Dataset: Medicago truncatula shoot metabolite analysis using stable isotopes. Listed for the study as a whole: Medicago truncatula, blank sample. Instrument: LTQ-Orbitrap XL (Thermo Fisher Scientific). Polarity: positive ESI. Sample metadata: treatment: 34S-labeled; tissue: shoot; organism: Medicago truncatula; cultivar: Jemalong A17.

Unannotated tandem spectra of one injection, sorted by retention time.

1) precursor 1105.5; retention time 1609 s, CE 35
541.5; 0.493
634.6; 0.328
747.4; 0.505
760.3; 0.284
761.7; 0.504
845.5; 0.404
877.6; 0.289
906.8; 0.247
944.1; 0.488
948.8; 0.570
954.5; 0.694
994.8; 0.290
1003.3; 0.409
1021.5; 0.927
1060.6; 0.346
1078.0; 0.334
1088.5; 1.000
1089.6; 0.399

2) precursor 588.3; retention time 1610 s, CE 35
231.1; 0.187
237.1; 0.134
249.0; 0.268
255.1; 0.149
275.2; 0.098
276.0; 0.165
315.1; 0.338
341.2; 0.150
351.1; 0.147
359.1; 0.875
376.9; 1.000
394.6; 0.281
395.2; 0.661
500.0; 0.162
543.3; 0.129
544.3; 0.163
569.2; 0.192
570.3; 0.334

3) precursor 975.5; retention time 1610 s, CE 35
455.5; 0.541
495.4; 0.349
632.4; 0.280
648.8; 0.322
667.4; 0.259
681.5; 0.350
719.5; 0.322
748.6; 0.429
800.5; 0.315
817.1; 0.278
829.1; 0.783
830.3; 0.940
913.5; 0.293
926.3; 0.342
931.6; 0.342
932.6; 1.000
957.7; 0.761
958.5; 0.866

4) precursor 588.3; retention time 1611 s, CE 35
231.0; 0.165
237.2; 0.146
249.2; 0.178
255.1; 0.104
275.3; 0.123
276.0; 0.172
315.1; 0.333
333.1; 0.098
341.3; 0.149
351.1; 0.165
359.1; 1.000
376.9; 0.891
394.9; 0.916
500.1; 0.194
543.3; 0.173
544.3; 0.242
569.2; 0.287
570.3; 0.451

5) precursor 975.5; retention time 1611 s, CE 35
413.2; 0.157
448.1; 0.181
555.4; 0.452
589.0; 0.195
595.2; 0.243
613.0; 0.193
632.8; 0.189
708.4; 0.376
740.2; 0.236
790.2; 0.337
799.2; 0.235
805.2; 0.198
819.2; 0.164
852.5; 0.536
913.4; 0.287
917.5; 0.240
932.2; 0.886
958.3; 1.000

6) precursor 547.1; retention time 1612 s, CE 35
177.1; 0.045
257.2; 0.068
273.2; 0.048
299.2; 0.723
301.2; 1.000
313.3; 0.028
325.2; 0.023
341.2; 0.027
379.2; 0.028
397.3; 0.025
407.3; 0.022
483.2; 0.033
503.2; 0.020
511.2; 0.025
529.2; 0.064

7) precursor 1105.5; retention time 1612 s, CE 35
523.5; 0.203
541.5; 0.175
689.6; 0.256
699.1; 0.134
718.6; 0.151
757.4; 0.126
805.8; 0.208
814.0; 0.142
864.6; 0.139
902.6; 0.145
973.4; 0.204
1019.6; 0.148
1020.6; 0.858
1053.9; 0.293
1059.6; 0.191
1061.8; 0.435
1086.4; 1.000
1087.1; 0.122

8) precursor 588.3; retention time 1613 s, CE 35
231.0; 0.216
237.1; 0.139
249.1; 0.276
276.0; 0.161
315.2; 0.375
341.0; 0.233
351.0; 0.210
359.0; 0.977
377.0; 1.000
394.4; 0.178
395.0; 0.984
500.1; 0.298
526.3; 0.145
543.3; 0.186
544.4; 0.342
569.2; 0.379
570.2; 0.593
571.1; 0.151

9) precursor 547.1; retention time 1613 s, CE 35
177.0; 0.049
257.2; 0.063
273.2; 0.048
299.1; 0.658
301.2; 1.000
313.3; 0.029
325.2; 0.029
341.1; 0.029
379.1; 0.035
397.1; 0.026
407.2; 0.026
483.3; 0.042
511.2; 0.025
529.1; 0.084

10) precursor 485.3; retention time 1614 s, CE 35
145.1; 0.079
177.1; 0.372
185.2; 0.072
201.2; 0.113
235.2; 0.107
269.3; 0.215
287.3; 0.373
305.2; 1.000
309.2; 0.095
323.1; 0.406
387.3; 0.123
438.3; 0.113
439.4; 0.304
441.3; 0.265
449.3; 0.158
455.3; 0.076
466.4; 0.188
467.3; 0.579

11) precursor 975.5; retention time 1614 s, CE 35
314.0; 0.426
511.8; 0.307
614.9; 0.524
632.4; 0.434
634.5; 0.561
649.0; 0.349
655.8; 0.331
805.3; 0.438
829.3; 0.302
830.3; 0.748
888.6; 0.418
902.4; 0.432
910.3; 0.437
915.1; 0.384
922.7; 0.292
926.2; 0.363
932.5; 1.000
958.1; 0.881

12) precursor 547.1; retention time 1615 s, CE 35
177.2; 0.046
257.3; 0.068
273.3; 0.036
299.2; 0.705
300.3; 0.132
301.1; 1.000
302.1; 0.129
313.3; 0.028
325.2; 0.025
341.2; 0.022
379.2; 0.038
397.2; 0.027
483.3; 0.032
501.2; 0.027
511.3; 0.026
528.5; 0.028
529.2; 0.088
530.3; 0.023

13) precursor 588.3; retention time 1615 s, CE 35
230.9; 0.188
237.1; 0.192
249.0; 0.196
275.3; 0.099
275.9; 0.130
315.2; 0.227
341.1; 0.177
351.1; 0.099
359.1; 0.870
368.9; 0.097
377.0; 0.824
395.0; 1.000
480.9; 0.097
500.1; 0.212
542.4; 0.103
544.1; 0.513
569.8; 0.237
570.7; 0.768

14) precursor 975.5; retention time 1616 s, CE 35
501.9; 0.149
514.0; 0.150
560.3; 0.290
613.4; 0.155
634.5; 0.358
643.4; 0.181
645.3; 0.163
657.3; 0.177
667.1; 0.145
745.3; 0.166
799.1; 0.703
825.3; 0.300
913.6; 0.185
927.3; 0.265
931.5; 1.000
943.1; 0.256
957.3; 0.581
965.6; 0.240

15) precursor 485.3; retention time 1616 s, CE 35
177.1; 0.578
217.3; 0.171
287.3; 0.114
305.4; 0.400
309.2; 0.313
323.2; 0.230
325.2; 0.109
411.4; 0.109
420.4; 0.155
421.4; 0.206
438.3; 0.384
439.4; 0.525
441.4; 0.503
447.9; 0.122
449.4; 0.260
454.5; 0.274
466.3; 0.497
467.3; 1.000

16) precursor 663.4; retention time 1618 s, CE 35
285.1; 0.108
303.2; 0.281
327.2; 0.070
331.2; 0.087
345.4; 0.070
363.3; 0.734
387.3; 0.055
456.4; 0.066
483.2; 0.058
501.1; 0.089
524.3; 0.065
540.2; 0.219
587.2; 0.064
613.2; 0.109
619.3; 0.158
627.4; 0.075
631.1; 1.000
645.2; 0.671

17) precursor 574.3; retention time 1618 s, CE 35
201.1; 0.240
231.0; 0.325
247.0; 0.256
248.9; 0.794
276.0; 0.230
304.9; 0.135
316.9; 0.204
327.1; 0.227
333.1; 0.196
344.5; 0.127
345.2; 0.863
351.0; 1.000
363.1; 0.260
369.0; 0.578
376.9; 0.697
381.1; 0.413
424.8; 0.185
486.2; 0.249

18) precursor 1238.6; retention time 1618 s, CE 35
457.1; 1.000
566.8; 0.261
631.5; 0.488
649.2; 0.680
679.2; 0.280
783.7; 0.223
824.8; 0.850
878.0; 0.224
898.7; 0.410
936.2; 0.234
1057.5; 0.261
1075.5; 0.509
1076.5; 0.267
1084.4; 0.323
1105.4; 0.477
1150.6; 0.350
1193.8; 0.540
1194.8; 0.697

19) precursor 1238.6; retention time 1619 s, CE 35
439.4; 0.161
457.2; 1.000
503.1; 0.329
567.1; 0.168
603.2; 0.186
612.7; 0.108
615.2; 0.123
631.3; 0.125
649.1; 0.652
665.1; 0.118
679.0; 0.176
781.1; 0.125
793.1; 0.131
824.2; 0.104
824.9; 0.475
827.0; 0.134
956.5; 0.119
1104.9; 0.182

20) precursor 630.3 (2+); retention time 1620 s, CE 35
467.3; 0.131
489.4; 0.181
497.3; 0.284
498.3; 0.273
519.3; 0.544
533.2; 0.283
542.3; 0.975
555.3; 0.175
564.3; 1.000
607.2; 0.118
612.4; 0.181
616.3; 0.172
715.1; 0.125
717.3; 0.112
757.2; 0.171
775.1; 0.358
849.3; 0.119
1127.3; 0.774

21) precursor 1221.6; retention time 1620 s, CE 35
534.2; 0.033
540.1; 0.030
612.1; 0.033
766.2; 0.081
777.9; 0.048
798.2; 0.057
865.8; 0.062
878.0; 0.155
879.2; 0.040
889.9; 0.185
978.1; 0.328
979.1; 0.058
990.0; 0.545
991.0; 0.064
1058.7; 0.027
1090.1; 1.000
1188.5; 0.053
1203.9; 0.026

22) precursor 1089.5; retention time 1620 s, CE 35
376.3; 0.190
394.7; 0.135
411.2; 0.233
481.5; 0.125
547.4; 0.199
624.7; 0.145
683.1; 0.105
751.0; 0.264
811.2; 0.419
827.2; 0.297
891.4; 0.504
915.3; 0.092
951.7; 0.241
1045.6; 1.000
1046.7; 0.709
1057.3; 0.322
1071.5; 0.409
1076.9; 0.375

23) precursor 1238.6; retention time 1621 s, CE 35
421.3; 0.088
439.3; 0.186
457.2; 1.000
503.1; 0.403
567.3; 0.155
597.0; 0.096
603.1; 0.203
615.1; 0.178
632.7; 0.151
648.4; 0.082
649.1; 0.691
661.1; 0.078
678.9; 0.166
744.8; 0.074
780.8; 0.156
824.5; 0.318
825.2; 0.167
956.9; 0.248

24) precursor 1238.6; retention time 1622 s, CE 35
439.3; 0.128
457.2; 1.000
485.1; 0.079
503.1; 0.251
567.2; 0.164
603.0; 0.204
612.8; 0.118
615.2; 0.139
631.4; 0.096
632.8; 0.082
648.5; 0.094
649.2; 0.610
661.1; 0.074
678.9; 0.218
780.7; 0.093
824.2; 0.113
825.0; 0.389
956.9; 0.148

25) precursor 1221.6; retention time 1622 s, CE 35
431.9; 0.040
634.2; 0.071
666.2; 0.076
766.1; 0.221
777.6; 0.041
866.0; 0.078
878.1; 0.221
889.9; 0.109
957.9; 0.052
977.9; 0.254
979.0; 0.047
989.7; 0.425
990.4; 0.306
1069.3; 0.047
1090.0; 1.000
1189.3; 0.046
1200.0; 0.074
1221.9; 0.328

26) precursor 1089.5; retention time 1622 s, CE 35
445.4; 0.222
525.4; 0.067
726.5; 0.253
739.3; 0.121
783.5; 0.531
805.4; 0.187
847.2; 0.122
909.1; 0.140
913.8; 0.290
945.9; 0.425
956.4; 0.199
1027.1; 0.276
1028.1; 0.155
1045.4; 0.953
1071.4; 1.000

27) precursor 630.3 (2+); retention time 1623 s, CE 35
467.3; 0.193
489.3; 0.198
497.4; 0.318
498.3; 0.235
502.3; 0.138
519.2; 0.678
533.2; 0.290
542.2; 1.000
555.4; 0.242
564.2; 0.976
607.1; 0.179
612.3; 0.197
715.2; 0.136
717.4; 0.132
757.1; 0.255
775.2; 0.329
849.3; 0.211
1127.3; 0.834

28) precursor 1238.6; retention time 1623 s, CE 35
411.1; 0.109
421.4; 0.162
456.7; 0.142
457.3; 1.000
503.0; 0.383
549.4; 0.202
566.9; 0.283
603.1; 0.174
615.1; 0.305
649.1; 0.887
678.5; 0.168
771.0; 0.118
781.0; 0.110
807.2; 0.113
824.5; 0.178
825.1; 0.465
957.0; 0.161
1088.6; 0.107

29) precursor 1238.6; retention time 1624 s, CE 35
421.4; 0.071
439.5; 0.123
457.3; 1.000
485.1; 0.098
503.1; 0.265
567.2; 0.136
603.1; 0.185
615.1; 0.158
631.4; 0.129
633.1; 0.081
634.9; 0.079
649.1; 0.700
660.8; 0.103
678.9; 0.160
781.1; 0.121
807.0; 0.082
824.9; 0.507
956.8; 0.108

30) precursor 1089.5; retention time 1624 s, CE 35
347.2; 0.096
655.3; 0.078
780.3; 0.217
881.4; 0.144
929.3; 0.702
936.4; 0.225
949.9; 0.539
959.0; 0.440
1004.6; 0.255
1026.5; 0.054
1045.8; 1.000
1053.4; 0.453
1057.4; 0.380
1059.2; 0.078
1060.9; 0.284
1071.5; 0.248

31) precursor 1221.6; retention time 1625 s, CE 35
566.1; 0.042
575.2; 0.044
766.1; 0.053
767.0; 0.039
778.1; 0.243
795.3; 0.036
858.0; 0.076
878.2; 0.216
890.2; 0.223
958.0; 0.041
978.1; 0.215
979.1; 0.104
990.0; 0.390
1071.3; 0.038
1090.0; 1.000
1141.4; 0.073
1158.2; 0.037
1203.7; 0.053

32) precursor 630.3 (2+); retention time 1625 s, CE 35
467.4; 0.188
489.4; 0.248
497.4; 0.349
498.3; 0.275
519.3; 0.767
533.3; 0.307
541.4; 0.128
542.2; 0.875
555.2; 0.224
564.3; 1.000
607.3; 0.210
612.4; 0.161
643.1; 0.152
717.2; 0.138
757.1; 0.266
775.0; 0.462
849.2; 0.186
1127.4; 0.904

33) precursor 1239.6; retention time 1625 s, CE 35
411.1; 0.079
439.2; 0.088
457.2; 1.000
485.1; 0.094
503.3; 0.514
566.7; 0.097
567.3; 0.127
602.6; 0.084
613.2; 0.154
614.4; 0.087
633.0; 0.158
649.1; 0.886
661.2; 0.108
678.4; 0.131
679.0; 0.186
792.6; 0.072
824.8; 0.444
956.7; 0.236

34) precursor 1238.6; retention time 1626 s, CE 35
421.3; 0.082
439.2; 0.174
457.2; 1.000
503.1; 0.280
567.1; 0.149
603.0; 0.186
612.9; 0.118
615.1; 0.153
631.4; 0.105
633.0; 0.082
649.1; 0.731
678.4; 0.097
679.0; 0.116
781.0; 0.097
807.1; 0.079
824.2; 0.094
824.9; 0.467
956.9; 0.156

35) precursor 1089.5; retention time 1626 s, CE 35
547.5; 0.521
560.1; 0.562
566.3; 0.395
727.5; 0.603
733.6; 0.259
739.1; 0.180
820.2; 0.604
821.6; 1.000
843.7; 0.072
903.5; 0.124
913.2; 0.375
999.4; 0.229
1011.7; 0.093
1034.9; 0.103
1041.5; 0.779
1045.6; 0.395
1058.1; 0.156
1063.7; 0.464

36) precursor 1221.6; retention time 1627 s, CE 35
745.8; 0.072
765.9; 0.045
778.1; 0.042
858.1; 0.103
866.3; 0.087
878.1; 0.243
883.3; 0.046
890.2; 0.081
970.2; 0.037
977.9; 0.276
978.9; 0.100
990.0; 0.629
999.3; 0.037
1013.3; 0.043
1090.1; 1.000
1177.7; 0.051
1181.7; 0.109
1203.2; 0.056

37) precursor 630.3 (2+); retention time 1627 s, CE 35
467.3; 0.193
489.3; 0.193
497.3; 0.356
498.3; 0.238
519.2; 0.625
533.3; 0.284
542.2; 0.914
555.4; 0.162
564.2; 1.000
585.4; 0.291
607.3; 0.184
612.3; 0.165
616.2; 0.139
643.3; 0.130
757.2; 0.248
775.2; 0.374
849.2; 0.186
1127.4; 0.833

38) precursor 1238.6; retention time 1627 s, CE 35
413.3; 0.089
417.7; 0.084
439.3; 0.100
457.2; 1.000
502.6; 0.113
503.3; 0.236
567.3; 0.103
603.0; 0.321
612.5; 0.118
649.2; 0.858
660.1; 0.119
679.0; 0.174
699.1; 0.162
771.0; 0.095
781.0; 0.143
825.1; 0.546
956.7; 0.147
1194.6; 0.083

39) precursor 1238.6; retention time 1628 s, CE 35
411.3; 0.077
421.4; 0.073
439.3; 0.145
457.2; 1.000
503.2; 0.316
567.3; 0.128
603.0; 0.212
615.3; 0.145
631.3; 0.104
649.1; 0.715
660.9; 0.078
678.5; 0.143
679.2; 0.105
780.9; 0.108
806.9; 0.079
824.3; 0.131
825.0; 0.386
956.7; 0.129

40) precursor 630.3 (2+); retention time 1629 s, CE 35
467.3; 0.229
489.3; 0.245
497.4; 0.305
498.3; 0.261
519.3; 0.475
533.3; 0.189
542.3; 0.886
555.4; 0.290
564.2; 1.000
585.4; 0.904
586.5; 0.300
597.2; 0.165
598.3; 0.241
611.6; 0.287
612.4; 0.208
757.2; 0.221
775.1; 0.394
1127.4; 0.809

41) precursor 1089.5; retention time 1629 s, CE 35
410.9; 0.427
459.2; 0.485
543.7; 0.546
679.5; 0.407
734.4; 1.000
741.5; 0.432
773.4; 0.736
799.6; 0.656
817.5; 0.675
879.2; 0.591
917.0; 0.478
933.4; 0.608
1027.8; 0.665
1029.3; 0.550
1033.2; 0.756
1039.0; 0.505
1045.2; 0.528
1053.4; 0.517

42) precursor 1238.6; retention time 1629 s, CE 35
411.3; 0.158
439.1; 0.136
457.3; 1.000
502.9; 0.214
553.3; 0.155
567.3; 0.145
612.8; 0.224
615.1; 0.253
633.2; 0.193
649.1; 0.608
781.0; 0.253
806.9; 0.119
824.3; 0.101
825.0; 0.769
956.7; 0.314
1138.4; 0.141
1177.6; 0.103
1216.2; 0.099

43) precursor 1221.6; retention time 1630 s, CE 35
443.0; 0.053
545.9; 0.042
664.1; 0.034
755.1; 0.049
766.2; 0.062
773.0; 0.038
778.1; 0.081
858.3; 0.035
866.3; 0.035
878.1; 0.375
890.2; 0.180
958.0; 0.046
978.0; 0.246
979.1; 0.068
990.1; 0.342
1090.0; 1.000
1177.6; 0.035
1189.6; 0.032

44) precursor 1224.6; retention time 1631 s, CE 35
411.0; 0.103
439.3; 0.141
441.0; 0.088
457.2; 0.986
485.2; 0.079
503.2; 0.419
567.2; 0.227
603.1; 0.294
613.1; 0.076
631.4; 0.263
634.8; 0.086
649.0; 1.000
744.9; 0.101
780.9; 0.348
810.9; 0.256
942.3; 0.085
943.0; 0.173
1074.6; 0.114

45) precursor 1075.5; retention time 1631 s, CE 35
667.2; 0.449
697.1; 0.153
733.2; 0.244
747.4; 0.136
802.8; 0.569
851.5; 0.408
859.5; 0.141
883.5; 0.335
895.0; 0.132
913.7; 0.363
927.1; 0.231
945.3; 0.627
1012.7; 0.335
1031.7; 0.651
1032.5; 0.458
1039.5; 0.123
1043.7; 0.251
1057.7; 1.000

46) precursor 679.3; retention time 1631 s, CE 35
333.2; 0.023
508.2; 0.036
522.3; 0.281
540.3; 0.293
597.2; 0.021
615.3; 0.033
629.2; 0.104
647.2; 1.000
661.4; 0.061

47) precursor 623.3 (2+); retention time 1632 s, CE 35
381.2; 0.287
497.3; 0.460
502.4; 0.586
511.3; 0.196
519.3; 0.531
524.3; 0.238
533.3; 1.000
535.3; 0.144
542.2; 0.244
557.4; 0.400
581.3; 0.160
592.2; 0.259
609.3; 0.217
614.1; 0.168
703.5; 0.176
835.1; 0.162
1083.4; 0.277
1113.4; 0.883

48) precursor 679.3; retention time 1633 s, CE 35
333.3; 0.025
508.3; 0.054
522.3; 0.337
523.2; 0.042
540.3; 0.377
556.3; 0.025
615.2; 0.044
629.2; 0.104
645.4; 0.021
647.2; 1.000
648.4; 0.093
659.3; 0.024
660.4; 0.027
661.2; 0.070

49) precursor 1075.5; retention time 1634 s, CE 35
660.5; 0.214
697.2; 0.281
747.4; 0.571
761.6; 0.193
795.1; 0.229
835.6; 0.186
872.6; 0.213
883.5; 0.346
899.5; 0.387
901.7; 0.358
1001.5; 0.223
1011.7; 0.180
1012.7; 0.457
1029.6; 0.296
1031.2; 0.444
1031.8; 1.000
1056.5; 0.509
1057.5; 0.755

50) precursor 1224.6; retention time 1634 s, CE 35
498.0; 0.235
587.1; 0.320
648.6; 0.361
662.4; 0.385
741.7; 0.247
750.4; 0.519
860.1; 0.236
861.8; 0.208
864.3; 0.455
892.7; 0.344
928.5; 0.202
1048.5; 0.560
1091.0; 0.314
1091.9; 0.466
1093.0; 0.264
1179.9; 0.744
1183.7; 0.364
1206.0; 1.000

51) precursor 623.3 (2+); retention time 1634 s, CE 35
423.5; 0.168
497.4; 0.458
502.3; 0.484
511.4; 0.146
519.3; 0.359
524.2; 0.225
533.3; 1.000
534.4; 0.161
542.2; 0.234
557.2; 0.262
579.4; 0.219
581.2; 0.197
592.2; 0.204
605.3; 0.305
614.3; 0.179
835.1; 0.168
1083.5; 0.226
1113.6; 0.852

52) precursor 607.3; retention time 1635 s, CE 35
269.1; 0.160
305.4; 0.118
341.2; 0.138
445.4; 0.162
487.6; 0.249
503.3; 0.127
547.2; 0.090
553.5; 0.128
561.2; 0.102
563.5; 0.229
570.9; 0.442
571.9; 0.204
573.7; 0.094
574.8; 0.095
575.4; 0.243
588.5; 0.327
589.3; 1.000
591.3; 0.127

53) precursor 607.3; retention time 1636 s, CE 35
287.3; 0.100
305.2; 0.265
323.2; 0.291
340.6; 0.083
341.3; 0.235
359.3; 0.076
523.2; 0.050
527.1; 0.091
535.1; 0.105
553.1; 0.375
561.2; 0.097
570.2; 0.047
571.0; 0.786
573.3; 0.072
574.4; 0.054
587.8; 0.155
588.4; 0.071
589.1; 1.000

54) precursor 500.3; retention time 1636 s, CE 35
216.1; 0.109
217.1; 0.191
231.1; 0.098
249.1; 0.783
373.1; 0.086
374.3; 0.098
377.2; 0.264
395.8; 0.146
408.9; 0.378
455.4; 0.187
456.3; 0.117
464.5; 0.317
468.2; 0.092
481.1; 0.186
482.3; 1.000
483.1; 0.729
484.0; 0.120
491.3; 0.107

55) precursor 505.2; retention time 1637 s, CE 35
287.2; 0.035
401.2; 1.000

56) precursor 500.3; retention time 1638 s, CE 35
216.3; 0.061
217.1; 0.190
231.0; 0.148
249.0; 0.798
304.9; 0.095
375.3; 0.048
377.2; 0.058
408.3; 0.104
409.1; 0.336
410.6; 0.058
446.9; 0.070
455.4; 0.055
456.4; 0.048
457.3; 0.129
464.3; 0.176
465.0; 0.091
481.4; 0.182
482.8; 1.000

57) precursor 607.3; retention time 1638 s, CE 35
322.7; 0.099
359.1; 0.118
487.6; 0.121
491.2; 0.099
504.9; 0.074
509.1; 0.118
517.6; 0.076
540.9; 0.082
545.5; 0.077
552.8; 0.235
557.8; 0.087
563.5; 0.152
571.2; 0.278
574.6; 0.156
575.5; 0.100
583.8; 0.075
589.3; 1.000
590.3; 0.074

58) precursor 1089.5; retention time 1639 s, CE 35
391.1; 0.217
453.6; 0.230
475.4; 0.251
529.0; 0.217
548.4; 0.156
577.1; 0.165
657.5; 0.233
735.3; 0.203
777.4; 0.196
809.5; 0.220
811.3; 0.198
866.5; 0.353
883.6; 0.180
897.3; 0.177
1045.4; 1.000
1057.4; 0.593
1059.6; 0.358
1071.3; 0.314

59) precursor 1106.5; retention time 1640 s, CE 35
437.0; 0.294
457.3; 1.000
503.2; 0.297
536.5; 0.444
599.5; 0.288
649.1; 0.993
685.3; 0.388
693.7; 0.381
774.8; 0.454
852.2; 0.286
889.9; 0.315
966.5; 0.404
1061.8; 0.400
1062.8; 0.288
1073.4; 0.495
1077.4; 0.516
1078.1; 0.281
1078.7; 0.682

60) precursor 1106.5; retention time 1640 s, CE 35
421.5; 0.064
439.3; 0.142
457.2; 1.000
485.2; 0.080
503.1; 0.297
567.4; 0.097
603.2; 0.157
613.0; 0.087
615.0; 0.183
631.4; 0.087
632.9; 0.106
634.8; 0.078
648.6; 0.140
649.3; 0.485
679.1; 0.145
780.9; 0.087
824.8; 0.310
956.4; 0.063

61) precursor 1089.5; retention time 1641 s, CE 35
321.4; 0.560
505.3; 0.423
657.5; 0.625
699.4; 0.240
705.2; 0.263
745.3; 0.272
747.4; 0.575
823.5; 0.928
934.7; 0.407
957.0; 0.636
1023.2; 0.528
1027.2; 0.834
1044.3; 0.570
1045.4; 1.000
1046.3; 0.258
1057.4; 0.421
1071.0; 0.283
1074.4; 0.280

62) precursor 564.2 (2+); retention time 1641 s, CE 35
410.2; 0.066
445.3; 0.022
453.2; 0.023
454.4; 0.023
458.3; 0.042
467.3; 0.049
476.2; 0.171
498.3; 1.000
542.3; 0.037
546.3; 0.166
555.3; 0.205
625.0; 0.046
643.1; 0.030
699.3; 0.030
717.2; 0.042
849.3; 0.022
977.3; 0.027

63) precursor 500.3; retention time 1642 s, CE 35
216.1; 0.084
217.1; 0.058
231.0; 0.061
249.0; 0.199
377.3; 0.102
408.8; 0.115
411.9; 0.098
425.4; 0.068
426.5; 0.057
428.2; 0.056
434.0; 0.096
456.0; 0.190
463.7; 0.071
464.7; 0.123
468.1; 0.127
476.3; 0.133
481.7; 0.118
482.6; 1.000

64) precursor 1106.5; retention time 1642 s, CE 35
457.0; 0.650
458.2; 0.704
627.1; 0.629
648.8; 0.389
650.3; 0.353
654.3; 0.576
693.5; 0.468
712.5; 0.463
749.8; 0.391
773.2; 0.428
835.6; 0.687
892.5; 0.355
899.2; 0.666
927.4; 0.502
1063.1; 1.000
1063.9; 0.709
1078.8; 0.619
1089.5; 0.464

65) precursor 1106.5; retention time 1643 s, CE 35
439.2; 0.108
457.2; 1.000
485.2; 0.081
503.2; 0.267
567.2; 0.112
603.1; 0.138
612.9; 0.073
615.2; 0.146
631.3; 0.107
633.0; 0.100
648.5; 0.101
649.1; 0.615
660.9; 0.066
678.5; 0.153
780.8; 0.081
806.9; 0.094
824.8; 0.395
957.0; 0.074

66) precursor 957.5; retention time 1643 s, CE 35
377.9; 0.154
454.3; 0.189
521.0; 0.152
559.4; 0.282
619.2; 1.000
619.9; 0.154
643.4; 0.188
700.7; 0.154
721.7; 0.243
722.5; 0.204
749.5; 0.200
781.5; 0.333
809.3; 0.389
869.7; 0.381
913.6; 0.419
921.9; 0.163
934.5; 0.423
939.7; 0.468

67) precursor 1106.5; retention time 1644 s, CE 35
427.8; 0.505
547.4; 0.356
592.9; 0.373
649.9; 0.649
748.3; 0.425
842.5; 0.361
846.9; 0.496
859.8; 0.468
931.6; 0.332
949.5; 0.389
965.5; 0.403
996.7; 0.916
1001.5; 0.355
1060.4; 0.504
1063.5; 0.827
1071.4; 0.592
1075.3; 1.000
1078.9; 0.387

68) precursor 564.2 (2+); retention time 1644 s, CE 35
410.2; 0.076
454.3; 0.038
458.4; 0.071
467.3; 0.084
476.3; 0.292
489.4; 0.040
498.3; 1.000
541.2; 0.055
542.3; 0.043
546.3; 0.142
555.3; 0.206
625.2; 0.101
643.1; 0.065
699.3; 0.044
717.2; 0.068
849.2; 0.058
977.3; 0.043
995.2; 0.030

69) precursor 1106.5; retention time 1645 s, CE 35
439.4; 0.112
457.3; 1.000
485.2; 0.053
502.6; 0.066
503.3; 0.226
567.1; 0.102
603.2; 0.160
613.1; 0.070
615.0; 0.128
631.4; 0.080
633.2; 0.061
649.0; 0.685
660.8; 0.069
678.9; 0.210
780.9; 0.143
806.9; 0.081
824.7; 0.518
956.9; 0.097

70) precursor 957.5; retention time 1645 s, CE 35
357.2; 0.150
455.3; 0.105
457.3; 0.120
497.2; 0.103
619.4; 0.390
645.3; 0.097
721.1; 0.203
781.8; 0.304
795.2; 0.440
804.6; 0.112
870.3; 0.086
895.5; 0.202
897.0; 0.308
913.4; 1.000
925.8; 0.148
930.7; 0.718
939.4; 0.600
945.9; 0.602

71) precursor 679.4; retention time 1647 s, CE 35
439.2; 0.057
457.3; 0.076
485.4; 0.025
503.1; 0.117
522.4; 0.402
523.2; 0.033
540.3; 0.409
556.2; 0.073
589.0; 0.023
597.1; 0.030
615.3; 0.106
629.2; 0.152
633.2; 0.035
643.4; 0.039
645.6; 0.021
647.2; 1.000
660.6; 0.051
661.2; 0.305

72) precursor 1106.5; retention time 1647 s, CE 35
439.3; 0.142
456.8; 0.192
457.4; 1.000
503.1; 0.423
567.2; 0.160
603.0; 0.216
612.5; 0.097
615.1; 0.222
631.4; 0.130
632.9; 0.119
649.1; 0.970
661.2; 0.093
678.8; 0.275
781.1; 0.165
807.3; 0.095
824.0; 0.088
824.8; 0.704
956.9; 0.166

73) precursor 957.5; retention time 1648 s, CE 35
365.4; 0.331
567.4; 0.310
590.6; 0.297
619.4; 0.491
649.6; 0.357
651.0; 0.331
704.4; 0.394
745.5; 0.491
771.1; 0.662
788.1; 0.835
801.4; 0.325
803.5; 0.336
867.6; 0.321
869.6; 0.632
879.7; 0.554
913.7; 0.929
939.5; 1.000
940.7; 0.302

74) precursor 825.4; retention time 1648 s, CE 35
457.1; 0.156
499.8; 0.212
555.1; 0.233
559.2; 0.203
577.5; 0.315
601.8; 0.168
695.4; 0.147
728.2; 0.142
733.3; 0.243
737.3; 0.285
775.4; 0.169
779.0; 0.144
781.4; 1.000
792.3; 0.183
793.2; 0.373
803.4; 0.373
807.6; 0.227
810.2; 0.198
